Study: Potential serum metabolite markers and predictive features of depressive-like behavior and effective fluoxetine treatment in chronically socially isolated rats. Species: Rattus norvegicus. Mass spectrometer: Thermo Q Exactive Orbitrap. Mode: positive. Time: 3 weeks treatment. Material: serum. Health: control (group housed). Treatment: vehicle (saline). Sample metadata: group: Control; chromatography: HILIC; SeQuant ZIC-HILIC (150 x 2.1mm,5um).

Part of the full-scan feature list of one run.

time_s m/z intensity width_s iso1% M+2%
1172 95.0603 2.3e6 100 - -
1178 83.0604 4.4e7 17 5 -
1181 112.0868 4.9e7 17 0 -
1181 95.0602 5.2e6 17 6 -
1185 83.0603 4.8e7 23 5 -
1185 100.0755 5.4e6 23 - -
1185 113.0900 2.8e6 17 - -
1188 167.0125 2.1e6 17 - -
1202 100.0756 5.5e6 113 - -
1208 167.0126 8.6e6 36 6 1
1208 181.0281 2.2e6 36 6 1
1208 208.0390 1.8e6 36 7 -
1225 74.0964 2.8e6 30 - -
1241 81.0447 3.8e6 20 - -
1241 84.0636 2.4e6 56 - -
1251 74.0964 3.1e6 37 - -
1254 100.0755 3.6e6 20 - -
1271 83.0603 3.5e7 17 - -
1281 81.0447 3.8e6 17 - -
1284 100.0756 3.9e6 37 - -
1288 89.1072 2.9e6 13 5 -
1288 74.0964 2.9e6 27 - -
1291 83.0603 4.6e7 33 5 -
1291 72.0808 3.4e6 17 4 -
1301 74.0964 2.6e6 10 - -
1308 74.0964 2.8e6 17 - -
1324 81.0448 3.7e6 23 - -
1344 83.0603 4.1e7 13 - -
1344 100.0756 5.1e6 86 - -
1360 74.0964 3.2e6 60 5 -
1360 123.0853 2.4e6 249 10 -
1370 83.0603 4.2e7 36 5 -
1394 83.0603 4.6e7 37 5 -
1394 74.0964 2.9e6 33 - -
1404 100.0756 3.3e6 20 - -
1410 84.0636 2.4e6 27 - -
1420 83.0603 4.8e7 40 - -
1427 100.0756 3.7e6 20 - -
1430 81.0447 4.2e6 76 - -
1430 74.0964 3.1e6 20 - -
